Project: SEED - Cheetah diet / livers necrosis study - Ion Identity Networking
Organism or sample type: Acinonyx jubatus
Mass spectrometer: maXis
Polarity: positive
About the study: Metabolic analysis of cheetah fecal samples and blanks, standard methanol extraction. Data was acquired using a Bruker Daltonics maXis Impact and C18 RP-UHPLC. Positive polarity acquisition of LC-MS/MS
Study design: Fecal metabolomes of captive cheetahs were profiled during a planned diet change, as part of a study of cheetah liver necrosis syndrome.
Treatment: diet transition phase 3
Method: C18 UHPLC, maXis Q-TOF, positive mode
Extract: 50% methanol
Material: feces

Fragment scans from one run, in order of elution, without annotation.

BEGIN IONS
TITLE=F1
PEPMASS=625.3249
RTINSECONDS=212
393.9693 3
413.9769 2
455.9870 3
475.9935 2
477.9899 5
540.0078 13
541.0071 2
558.0171 4
622.0283 100
623.0314 28
END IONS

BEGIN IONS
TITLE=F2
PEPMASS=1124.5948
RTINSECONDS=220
215.1401 61
425.2763 51
584.2266 18
601.2541 19
683.3035 55
700.3284 94
701.3243 28
910.4673 33
911.4683 18
1124.5913 100
END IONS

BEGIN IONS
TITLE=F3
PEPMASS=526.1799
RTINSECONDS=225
120.0818 9
369.1734 7
387.1822 7
405.1918 9
423.2042 7
485.1526 54
486.1647 7
503.1624 100
504.1693 20
505.1577 8
END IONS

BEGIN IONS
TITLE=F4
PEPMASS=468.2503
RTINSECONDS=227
110.0705 4
129.1011 4
180.1042 4
285.1608 12
343.1660 21
344.1734 100
345.1776 21
346.1781 4
466.2823 4
468.2499 10
END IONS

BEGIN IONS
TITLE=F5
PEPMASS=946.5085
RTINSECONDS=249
141.0182 31
163.0603 18
203.1804 10
381.3147 14
421.3470 79
422.3501 25
423.3604 13
439.3572 100
440.3604 23
457.3700 14
END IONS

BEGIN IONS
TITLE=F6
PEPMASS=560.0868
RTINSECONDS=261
271.0605 100
272.0646 16
293.0427 46
294.0459 5
309.0074 18
327.0190 16
328.0208 3
345.0291 19
346.0292 3
363.0399 26
END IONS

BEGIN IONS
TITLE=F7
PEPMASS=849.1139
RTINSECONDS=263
271.0611 88
272.0659 16
309.0070 24
327.0159 17
345.0297 42
363.0403 48
579.0577 100
580.0630 39
597.0683 52
598.0726 18
END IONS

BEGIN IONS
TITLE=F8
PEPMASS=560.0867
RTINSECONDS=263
271.0601 100
272.0666 10
293.0439 39
309.0088 10
327.0143 5
345.0319 10
363.0367 14
434.1253 6
445.2268 9
481.2503 5
END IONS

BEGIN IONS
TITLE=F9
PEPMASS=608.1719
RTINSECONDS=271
164.0732 8
180.1022 100
181.1049 10
303.1714 55
304.1723 9
484.2438 21
485.2503 8
549.1572 19
550.1593 8
608.1714 81
END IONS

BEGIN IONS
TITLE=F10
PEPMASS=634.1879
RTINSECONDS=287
129.1053 2
159.1169 2
518.1478 4
575.1736 17
576.1807 8
590.1564 2
591.1752 3
617.1809 2
632.1865 9
634.1870 100
END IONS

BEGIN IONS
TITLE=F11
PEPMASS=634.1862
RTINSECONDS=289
301.1553 9
385.2228 3
429.1672 8
431.1806 3
493.1943 5
516.2236 5
575.1702 21
576.1837 6
632.1975 8
634.1885 100
END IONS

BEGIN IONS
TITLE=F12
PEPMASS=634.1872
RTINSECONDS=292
301.1614 4
429.1675 6
431.1852 4
518.1382 3
575.1738 18
576.1819 8
590.1634 4
591.1671 2
632.1890 9
634.1873 100
END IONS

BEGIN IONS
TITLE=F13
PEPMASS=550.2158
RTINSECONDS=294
411.2200 35
429.2323 25
430.2285 10
447.2438 84
448.2407 15
509.1896 41
510.1972 10
527.1986 100
528.2018 30
545.2083 33
END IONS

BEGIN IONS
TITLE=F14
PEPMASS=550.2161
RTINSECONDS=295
411.2204 40
413.2291 15
429.2323 36
447.2437 79
448.2483 17
509.1892 56
527.1989 100
528.1995 34
529.2090 15
545.2125 25
END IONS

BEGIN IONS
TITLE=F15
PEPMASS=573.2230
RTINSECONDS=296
166.0863 23
167.0886 3
180.1011 3
281.1254 3
283.0616 24
284.0643 4
374.1883 3
448.1394 100
449.1432 30
450.1457 5
END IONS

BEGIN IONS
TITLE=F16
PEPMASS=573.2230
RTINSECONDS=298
148.0726 3
166.0856 18
283.0607 18
284.0646 4
291.1684 3
447.1312 3
448.1382 100
449.1436 26
450.1481 5
456.3406 4
END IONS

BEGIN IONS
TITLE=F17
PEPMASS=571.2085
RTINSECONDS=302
283.0570 3
337.2534 3
388.1192 4
402.1394 3
431.1270 3
446.1240 11
447.1314 100
448.1367 69
449.1429 12
571.2081 22
END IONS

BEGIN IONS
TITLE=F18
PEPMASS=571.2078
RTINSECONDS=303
388.1175 3
430.1346 2
431.1034 3
446.1246 11
447.1311 100
448.1360 55
449.1416 13
571.2059 15
END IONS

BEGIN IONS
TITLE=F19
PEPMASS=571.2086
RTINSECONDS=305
124.0758 6
253.1973 5
283.0548 5
388.1208 5
446.1228 11
447.1321 100
448.1393 55
449.1400 9
450.1520 5
571.2137 18
END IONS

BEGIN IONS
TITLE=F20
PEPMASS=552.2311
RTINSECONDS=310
395.2270 77
413.2368 100
414.2396 30
431.2471 38
493.1934 90
494.1953 31
511.2038 96
512.2090 28
529.2141 72
530.2165 19
END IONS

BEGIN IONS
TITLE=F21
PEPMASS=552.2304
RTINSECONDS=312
395.2276 77
413.2372 96
414.2404 31
431.2486 28
493.1945 81
494.1972 23
511.2040 100
512.2081 33
529.2131 99
530.2166 30
END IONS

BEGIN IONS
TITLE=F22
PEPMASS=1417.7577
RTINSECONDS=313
339.2697 5
357.2797 100
358.2834 25
359.2860 4
375.2900 24
376.2937 7
749.5724 4
767.5842 8
847.5386 5
865.5504 5
END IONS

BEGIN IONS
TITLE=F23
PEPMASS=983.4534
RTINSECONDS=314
357.2803 11
397.2721 64
398.2749 20
511.2040 19
529.2137 34
530.2199 13
547.2233 14
885.4858 100
886.4895 57
887.4875 22
END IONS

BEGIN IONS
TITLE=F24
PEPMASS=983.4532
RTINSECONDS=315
357.2785 23
397.2741 100
398.2738 24
454.3352 25
472.3454 20
511.2068 21
529.2131 41
885.4846 96
886.4844 47
887.4908 22
END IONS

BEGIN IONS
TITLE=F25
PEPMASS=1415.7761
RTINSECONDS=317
423.3636 75
424.3663 18
441.3727 100
442.3788 40
443.3785 12
599.3958 20
600.4004 15
798.4703 11
943.5177 12
965.5125 16
END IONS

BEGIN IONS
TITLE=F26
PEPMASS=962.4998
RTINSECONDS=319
85.0289 30
335.2308 21
357.2877 22
456.3497 33
491.2384 24
507.1331 100
536.3278 32
537.3414 19
554.3440 48
835.4141 19
END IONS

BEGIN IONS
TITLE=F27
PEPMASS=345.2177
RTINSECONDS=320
146.0611 29
147.0556 23
184.0758 18
187.0873 13
206.0680 19
219.0760 19
284.1993 37
285.1989 100
286.2017 17
345.2162 18
END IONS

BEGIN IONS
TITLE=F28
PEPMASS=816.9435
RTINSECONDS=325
145.0497 10
299.0765 8
335.0295 9
361.0750 100
362.0792 14
395.0449 10
418.2041 9
423.3600 16
427.2164 29
427.7140 8
END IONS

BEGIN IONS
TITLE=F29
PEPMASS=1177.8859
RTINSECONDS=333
339.2689 6
357.2794 100
358.2828 26
359.2863 3
375.2897 28
376.2928 7
END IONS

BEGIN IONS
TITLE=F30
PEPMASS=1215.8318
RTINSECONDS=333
431.2494 6
805.5305 8
806.5350 5
823.5397 100
824.5438 52
825.5462 15
841.5488 34
842.5523 15
843.5562 5
1215.8298 19
END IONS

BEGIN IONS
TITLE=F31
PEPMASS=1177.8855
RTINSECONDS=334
339.2690 6
357.2795 100
358.2828 27
359.2859 3
375.2899 27
376.2930 7
END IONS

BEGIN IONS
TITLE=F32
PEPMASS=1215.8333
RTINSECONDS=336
431.2492 5
805.5297 8
806.5294 4
821.5264 7
823.5402 100
824.5439 49
825.5469 13
841.5512 17
842.5535 8
1215.8346 8
END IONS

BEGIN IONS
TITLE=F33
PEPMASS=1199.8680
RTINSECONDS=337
413.2672 100
414.2703 37
415.2799 27
416.2853 7
431.2774 4
803.5392 5
804.5471 8
805.5530 8
806.5589 4
807.5571 3
END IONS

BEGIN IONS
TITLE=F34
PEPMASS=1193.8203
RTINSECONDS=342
411.2530 4
413.2670 100
414.2699 25
415.2731 5
431.2763 4
803.5440 11
804.5441 6
END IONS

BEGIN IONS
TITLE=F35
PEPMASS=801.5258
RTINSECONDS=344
355.2656 3
372.2621 3
387.2172 3
391.2834 3
411.2514 100
412.2545 26
413.2654 54
414.2650 12
437.1928 18
438.1982 5
END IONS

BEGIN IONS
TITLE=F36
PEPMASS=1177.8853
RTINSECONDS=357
339.2690 8
357.2798 100
358.2829 34
359.2861 4
375.2898 25
376.2932 7
767.5820 4
785.5925 22
786.5956 12
787.5994 3
END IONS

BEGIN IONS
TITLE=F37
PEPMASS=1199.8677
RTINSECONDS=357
357.2791 2
415.2827 100
416.2862 26
417.2893 4
433.2932 13
434.2970 4
608.4194 2
807.5745 19
808.5780 11
809.5813 3
END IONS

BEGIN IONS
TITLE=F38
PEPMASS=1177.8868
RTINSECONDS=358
339.2691 11
357.2799 100
358.2831 47
359.2861 6
375.2901 31
376.2934 8
393.3003 4
767.5827 5
785.5931 25
786.5966 14
END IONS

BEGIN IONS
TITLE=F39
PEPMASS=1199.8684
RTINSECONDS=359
357.2800 2
413.2673 4
415.2829 100
416.2862 26
417.2892 4
433.2934 14
434.2964 4
807.5746 17
808.5785 10
809.5814 2
END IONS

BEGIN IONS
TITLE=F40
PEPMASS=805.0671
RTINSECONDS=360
357.2795 37
358.2831 10
413.2674 16
414.2702 4
415.2824 100
416.2865 19
433.2933 13
434.2970 3
608.4200 7
608.9207 5
END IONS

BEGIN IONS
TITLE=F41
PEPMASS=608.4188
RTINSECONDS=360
357.2796 100
358.2837 23
413.2372 7
429.2346 5
431.2476 34
432.2506 9
447.2448 6
449.2582 41
450.2620 10
467.2690 15
END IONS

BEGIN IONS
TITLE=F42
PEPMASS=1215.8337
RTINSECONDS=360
431.2545 7
449.2591 2
821.5253 8
822.5281 5
823.5394 100
824.5434 50
825.5463 14
826.5459 3
827.5368 2
END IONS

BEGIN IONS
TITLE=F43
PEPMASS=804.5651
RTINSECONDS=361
357.2794 39
358.2829 11
413.2665 41
414.2705 10
415.2826 100
416.2848 19
433.2933 14
434.2958 3
608.4186 5
608.9198 5
END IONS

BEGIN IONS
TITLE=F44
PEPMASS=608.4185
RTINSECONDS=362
165.0911 6
357.2792 100
358.2837 30
429.2315 11
431.2476 31
432.2526 7
447.2415 16
449.2574 33
450.2611 6
467.2671 12
END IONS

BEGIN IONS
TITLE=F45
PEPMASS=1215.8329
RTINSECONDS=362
357.2778 3
429.2339 3
431.2558 8
447.2391 4
821.5257 26
822.5272 16
823.5406 100
824.5426 56
825.5441 14
826.5454 4
END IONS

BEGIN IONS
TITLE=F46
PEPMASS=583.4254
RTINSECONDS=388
293.1792 25
311.1896 98
312.1902 16
329.2001 100
330.2004 18
347.2116 59
348.2097 11
547.2726 11
581.2797 8
583.4244 19
END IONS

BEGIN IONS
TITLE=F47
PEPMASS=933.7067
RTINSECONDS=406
337.2057 45
338.2087 8
339.1914 3
343.2224 12
355.2165 90
356.2190 18
373.2257 9
635.4557 100
636.4589 40
637.4611 8
END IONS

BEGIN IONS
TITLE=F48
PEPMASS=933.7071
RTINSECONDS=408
337.2062 43
338.2084 9
343.2229 12
355.2155 90
356.2198 17
357.2241 3
373.2255 11
635.4554 100
636.4586 41
637.4641 9
END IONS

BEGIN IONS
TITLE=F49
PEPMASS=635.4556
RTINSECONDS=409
243.0893 6
261.1048 8
319.1940 11
337.2041 57
338.2101 7
339.1914 5
353.1738 6
355.2153 100
356.2187 18
635.4586 5
END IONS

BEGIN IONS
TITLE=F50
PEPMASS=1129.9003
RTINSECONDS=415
149.1327 3
163.1483 3
195.1378 3
263.2013 3
323.2739 4
341.2837 14
342.2878 3
359.2953 100
360.2982 26
361.3027 4
END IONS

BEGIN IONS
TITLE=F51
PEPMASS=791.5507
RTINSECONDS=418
359.2945 5
397.2389 7
415.2544 34
416.2562 19
433.2604 58
434.2692 23
451.2733 100
452.2767 31
453.2705 8
791.5518 70
END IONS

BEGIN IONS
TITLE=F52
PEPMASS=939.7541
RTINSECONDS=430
339.2215 13
340.2248 2
345.2385 14
357.2322 27
358.2354 5
375.2426 14
376.2458 3
639.4874 100
640.4911 41
641.4929 9
END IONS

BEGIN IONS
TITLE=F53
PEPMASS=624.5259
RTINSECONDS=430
323.2562 100
324.2594 19
325.2624 3
540.0074 3
622.0290 25
END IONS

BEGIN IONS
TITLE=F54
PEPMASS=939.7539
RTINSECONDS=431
339.2213 15
340.2256 3
345.2387 23
357.2325 31
358.2358 6
375.2426 18
376.2459 3
639.4876 100
640.4913 40
641.4924 10
END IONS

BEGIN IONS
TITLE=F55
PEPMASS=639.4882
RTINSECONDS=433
132.1023 7
321.2112 22
339.2210 83
340.2254 22
357.2316 100
358.2362 19
359.2357 5
375.2427 42
376.2437 7
639.4872 29
END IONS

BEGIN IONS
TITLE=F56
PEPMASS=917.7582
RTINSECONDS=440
189.1667 14
203.1805 19
217.1945 11
221.1922 13
233.1868 13
247.2037 14
423.3605 85
424.3661 23
441.3738 100
442.3765 35
END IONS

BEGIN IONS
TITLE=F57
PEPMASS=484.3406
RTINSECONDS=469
263.0455 7
319.1107 9
320.1134 3
353.2657 2
375.1723 17
376.1788 4
484.3385 100
END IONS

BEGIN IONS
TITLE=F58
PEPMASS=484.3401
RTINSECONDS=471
225.0446 5
263.0476 13
281.0601 4
319.1098 18
375.1723 36
431.2305 4
441.3321 11
484.3419 100
END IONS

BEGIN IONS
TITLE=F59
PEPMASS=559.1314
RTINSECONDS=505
223.0624 7
224.0624 8
225.0467 7
283.0477 7
285.0143 7
299.0648 7
301.0588 10
356.0713 8
357.0676 14
559.1301 100
END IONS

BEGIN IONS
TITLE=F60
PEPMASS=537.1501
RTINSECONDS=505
223.0649 49
225.0433 41
267.0005 37
281.0527 28
285.0095 53
299.0618 47
300.0636 16
355.0698 100
356.0712 25
357.0656 23
END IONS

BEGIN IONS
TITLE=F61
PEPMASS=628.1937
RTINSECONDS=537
223.0639 55
225.0437 29
266.9997 17
281.0519 20
285.0103 34
299.0621 40
355.0700 100
356.0700 29
357.0664 15
359.0282 20
END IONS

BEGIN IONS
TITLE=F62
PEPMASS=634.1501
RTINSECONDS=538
184.8882 4
223.0678 4
225.0665 5
287.0103 5
301.0606 6
302.0587 5
357.0738 7
358.0709 9
372.1059 4
634.1496 100
END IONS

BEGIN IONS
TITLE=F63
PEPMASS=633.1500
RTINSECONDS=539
223.0639 11
225.0613 9
287.0066 6
301.0589 7
355.0704 12
356.0734 10
357.0684 19
358.0714 6
373.1019 5
633.1505 100
END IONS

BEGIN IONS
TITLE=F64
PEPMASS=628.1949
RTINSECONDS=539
223.0632 56
225.0423 24
266.9976 15
285.0106 29
299.0624 40
355.0691 100
356.0700 32
357.0667 21
359.0285 20
371.1037 27
END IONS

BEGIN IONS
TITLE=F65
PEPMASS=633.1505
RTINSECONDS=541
225.0381 6
225.0603 6
299.0642 8
301.0576 8
355.0687 15
357.0697 24
358.0677 6
361.0277 6
373.0958 8
633.1492 100
END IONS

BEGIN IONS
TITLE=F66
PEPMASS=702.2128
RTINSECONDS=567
223.0640 36
285.0097 30
299.0643 35
341.0175 20
355.0695 100
356.0712 38
357.0680 18
359.0301 37
371.1011 29
429.0879 27
END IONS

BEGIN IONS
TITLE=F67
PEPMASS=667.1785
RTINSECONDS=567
73.0469 23
225.0445 37
239.0958 33
285.0104 25
311.2945 48
341.0183 61
355.0703 30
359.0285 100
360.0288 35
429.0891 34
END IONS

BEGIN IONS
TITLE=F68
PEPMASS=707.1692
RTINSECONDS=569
223.0630 7
225.0481 4
299.0622 4
301.0602 4
355.0694 11
356.0706 8
357.0691 15
359.0300 6
371.1031 4
707.1675 100
END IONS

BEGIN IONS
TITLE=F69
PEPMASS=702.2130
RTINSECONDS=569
223.0635 26
285.0098 28
299.0621 30
341.0163 14
355.0698 100
356.0714 30
357.0679 15
359.0305 37
371.1002 19
429.0894 23
END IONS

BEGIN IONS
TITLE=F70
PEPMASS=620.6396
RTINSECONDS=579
331.9547 12
393.9702 19
413.9764 12
415.9731 13
455.9875 15
475.9932 20
477.9901 43
540.0066 100
541.0084 10
558.0186 34
END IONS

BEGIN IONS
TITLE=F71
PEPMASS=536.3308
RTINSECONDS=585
253.0444 19
256.2663 13
281.3024 9
282.2797 100
283.2832 16
299.0629 9
299.3071 11
309.1054 31
355.0731 10
365.1666 43
END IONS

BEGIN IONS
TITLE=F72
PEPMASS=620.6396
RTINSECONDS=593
331.9556 9
393.9712 17
413.9797 9
415.9729 13
455.9876 15
475.9959 17
477.9902 35
540.0063 100
541.0074 8
558.0174 30
END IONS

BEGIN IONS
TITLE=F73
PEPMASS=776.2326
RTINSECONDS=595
223.0650 38
281.0511 21
285.0102 29
299.0626 43
355.0706 100
356.0692 32
357.0690 20
359.0282 43
371.1014 31
429.0880 25
END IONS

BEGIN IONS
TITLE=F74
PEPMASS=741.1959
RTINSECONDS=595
149.0451 30
167.0550 24
221.0848 25
239.0954 24
281.0519 51
299.0617 100
300.0624 30
341.0169 23
359.0298 50
415.0378 35
END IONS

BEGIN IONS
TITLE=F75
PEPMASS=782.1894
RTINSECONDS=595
225.0588 6
299.0647 5
301.0600 5
355.0692 7
356.0702 11
357.0679 16
358.0699 8
360.0292 6
361.0243 6
782.1872 100
END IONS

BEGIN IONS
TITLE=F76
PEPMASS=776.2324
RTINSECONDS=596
223.0640 27
281.0527 19
285.0107 23
299.0630 36
355.0707 100
356.0699 29
357.0696 19
359.0285 37
371.0995 32
429.0887 29
END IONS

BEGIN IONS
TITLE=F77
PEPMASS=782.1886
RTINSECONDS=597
299.0636 6
300.0630 6
301.0631 7
355.0703 8
356.0703 11
357.0685 14
358.0747 6
361.0266 5
373.1016 5
782.1881 100
END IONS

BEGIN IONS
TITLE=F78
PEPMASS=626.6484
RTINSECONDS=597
456.9919 4
477.9931 4
478.9954 6
541.0126 18
542.0087 8
559.0189 6
622.0327 4
623.0322 100
624.0343 78
625.0324 7
END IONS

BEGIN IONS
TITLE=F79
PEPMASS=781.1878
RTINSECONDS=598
223.0641 9
299.0639 7
300.0625 11
301.0646 6
355.0719 20
356.0722 16
357.0697 19
359.0282 7
360.0285 9
781.1866 100
END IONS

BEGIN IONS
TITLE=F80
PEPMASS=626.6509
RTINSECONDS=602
394.9769 4
478.9904 6
479.9946 4
541.0085 21
542.0147 6
559.0226 6
622.0317 6
623.0330 100
624.0347 81
625.0339 9
END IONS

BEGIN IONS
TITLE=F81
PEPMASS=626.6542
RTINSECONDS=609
190.9044 6
355.0690 8
476.9908 5
477.9967 6
478.9904 5
541.0052 17
542.0108 8
623.0330 100
624.0344 65
625.0458 9
END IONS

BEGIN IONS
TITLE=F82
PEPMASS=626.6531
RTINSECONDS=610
190.9025 4
331.9519 4
540.0043 5
541.0086 20
542.0086 8
559.0097 4
622.0323 5
623.0318 100
624.0331 78
625.0349 11
END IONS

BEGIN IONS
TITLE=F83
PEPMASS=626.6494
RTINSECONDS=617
393.9681 5
477.9873 5
478.9924 5
541.0098 15
542.0126 8
559.0229 7
622.0334 4
623.0332 100
624.0330 67
625.0379 5
END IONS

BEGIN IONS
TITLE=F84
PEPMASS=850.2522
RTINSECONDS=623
223.0640 23
281.0508 15
285.0099 18
299.0619 34
355.0700 100
356.0705 33
357.0685 18
359.0300 28
371.1006 34
429.0879 20
END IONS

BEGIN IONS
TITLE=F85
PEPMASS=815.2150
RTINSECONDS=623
149.0442 25
167.0544 19
239.0952 34
281.0540 25
285.0103 21
299.0619 42
300.0648 17
355.0702 100
356.0710 37
359.0290 27
END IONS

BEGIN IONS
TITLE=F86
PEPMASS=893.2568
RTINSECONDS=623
149.0455 17
223.0626 17
299.0609 36
341.0179 17
355.0716 100
356.0722 36
357.0662 21
359.0305 30
371.0997 27
429.0867 35
END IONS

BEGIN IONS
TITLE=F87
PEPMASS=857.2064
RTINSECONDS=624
190.9020 11
299.0618 7
301.0616 8
355.0682 14
356.0639 10
357.0694 23
358.0702 23
361.0261 11
855.2083 100
857.2072 59
END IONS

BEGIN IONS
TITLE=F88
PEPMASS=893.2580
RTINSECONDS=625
223.0627 18
299.0627 33
355.0709 100
356.0732 38
357.0648 19
359.0288 25
360.0273 15
371.1019 23
429.0880 26
430.0922 15
END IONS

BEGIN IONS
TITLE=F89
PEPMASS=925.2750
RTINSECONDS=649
223.0640 21
299.0617 27
355.0706 100
356.0706 31
357.0688 25
359.0301 26
371.1006 40
429.0901 47
445.1214 19
922.0065 17
END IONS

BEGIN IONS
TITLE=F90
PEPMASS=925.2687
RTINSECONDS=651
223.0628 22
285.0111 17
299.0636 32
341.0191 20
355.0704 100
356.0705 37
357.0681 26
359.0276 34
371.1008 50
429.0891 36
END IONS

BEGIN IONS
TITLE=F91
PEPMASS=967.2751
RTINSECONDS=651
239.0941 13
299.0621 21
355.0696 100
356.0715 35
357.0662 19
359.0288 30
371.0998 26
429.0898 50
430.0891 18
445.1201 14
END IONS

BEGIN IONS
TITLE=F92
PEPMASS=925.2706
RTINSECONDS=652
223.0638 22
297.0829 15
299.0623 25
355.0698 100
356.0710 42
357.0671 20
359.0296 36
371.1014 57
429.0873 29
922.0064 16
END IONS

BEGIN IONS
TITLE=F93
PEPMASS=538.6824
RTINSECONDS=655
281.2985 14
282.2794 100
283.2831 30
299.3068 19
318.7943 20
336.8030 12
363.7918 15
381.8002 17
426.7990 14
453.7854 12
END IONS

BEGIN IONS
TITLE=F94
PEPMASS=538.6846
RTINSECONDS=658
281.2939 30
282.2802 100
283.2773 13
299.0648 13
299.3033 21
318.7961 24
355.0706 29
363.7887 22
381.8008 24
408.7847 13
END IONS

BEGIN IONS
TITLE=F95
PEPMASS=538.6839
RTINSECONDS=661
281.2941 19
282.2791 100
283.2858 9
299.3060 25
318.7925 15
336.8032 14
355.0699 13
363.7870 15
381.8015 21
408.7856 15
END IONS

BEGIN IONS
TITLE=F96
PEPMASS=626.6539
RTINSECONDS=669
223.0632 8
456.9938 9
476.9995 8
478.9899 6
541.0096 16
542.0154 10
559.0241 10
623.0330 100
624.0338 80
625.0411 6
END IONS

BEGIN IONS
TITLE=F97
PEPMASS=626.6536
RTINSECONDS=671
190.9015 7
223.0636 5
355.0665 6
393.9666 5
394.9772 5
541.0114 11
542.0118 6
623.0316 100
624.0334 67
625.0459 8
END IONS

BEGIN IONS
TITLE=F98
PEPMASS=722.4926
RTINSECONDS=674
495.2664 45
496.2712 17
551.3304 57
552.3327 20
607.3915 48
608.3934 19
663.4540 25
664.4578 16
685.4368 100
686.4406 28
END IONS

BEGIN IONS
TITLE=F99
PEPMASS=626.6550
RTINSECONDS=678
190.9035 8
223.0637 6
355.0683 8
540.0076 6
541.0075 10
542.0087 10
622.0326 6
623.0322 100
624.0349 58
625.0310 8
END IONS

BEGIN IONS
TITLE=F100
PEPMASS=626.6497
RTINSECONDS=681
285.0094 6
355.0728 11
356.0692 8
478.0029 5
540.0050 7
541.0111 13
622.0276 6
623.0309 100
624.0342 63
625.0292 13
END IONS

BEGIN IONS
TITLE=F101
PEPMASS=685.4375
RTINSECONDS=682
190.9044 13
685.4344 100
END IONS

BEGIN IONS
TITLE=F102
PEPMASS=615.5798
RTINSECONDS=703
64.9748 3
615.5812 100
END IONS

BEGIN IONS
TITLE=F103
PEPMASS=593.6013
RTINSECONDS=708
191.0333 3
309.3300 18
310.3115 100
311.3161 20
327.3371 28
328.3420 5
590.4363 3
591.4001 3
593.5972 7
END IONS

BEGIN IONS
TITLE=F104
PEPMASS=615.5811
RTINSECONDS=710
90.9777 1
615.5819 100
END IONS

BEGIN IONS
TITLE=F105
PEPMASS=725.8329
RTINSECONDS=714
223.8896 5
685.4413 32
686.4396 16
687.4479 5
725.8289 100
END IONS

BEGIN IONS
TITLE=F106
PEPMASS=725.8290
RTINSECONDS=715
90.9770 5
583.8990 4
685.4311 14
686.4236 4
725.8307 100
END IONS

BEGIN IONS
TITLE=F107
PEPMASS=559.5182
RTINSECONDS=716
90.9768 5
559.5160 100
END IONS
